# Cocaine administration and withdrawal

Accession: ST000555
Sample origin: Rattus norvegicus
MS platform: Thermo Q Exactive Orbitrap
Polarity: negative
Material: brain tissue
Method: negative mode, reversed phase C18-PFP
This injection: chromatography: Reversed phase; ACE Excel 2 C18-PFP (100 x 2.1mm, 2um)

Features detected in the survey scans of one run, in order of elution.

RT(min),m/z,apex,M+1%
2.38,122.0,5.2e4,8
2.39,389.1,1.3e5,20
2.42,269.1,6.2e4,20
2.44,260.1,4.2e4,-
2.46,231.1,7.0e4,15
2.55,221.1,4.3e4,13
2.59,309.1,9.1e4,14
2.62,414.2,1.5e5,22
2.64,389.2,7.7e5,17
2.64,194.2,7.2e4,10
2.64,801.1,4.3e4,46
2.68,225.2,6.3e4,14
2.73,446.2,2.0e5,19
2.73,422.1,4.2e4,33
2.73,814.9,5.3e4,35
2.74,414.1,1.2e6,21
2.74,828.8,2.7e5,37
2.74,851.1,4.3e4,56
2.74,206.7,4.0e4,-
2.75,187.0,1.4e5,10
2.75,436.1,3.8e4,25
2.77,400.2,1.4e5,20
2.84,739.3,4.3e4,-
2.91,419.1,1.3e5,25
2.91,396.3,1.2e5,-
2.91,421.1,6.3e4,33
2.91,620.2,5.6e4,61
2.91,198.0,4.1e6,11
2.91,200.0,1.3e6,10
2.91,396.8,1.0e6,30
2.91,398.9,5.9e5,26
2.91,821.0,1.2e5,34
2.91,471.1,1.1e5,28
2.91,818.9,9.5e4,39
2.91,823.0,7.6e4,34
2.91,618.1,5.7e4,38
2.93,738.1,7.6e4,32
2.93,474.2,4.6e4,29
2.93,923.0,4.1e4,-
2.93,371.1,1.4e5,20
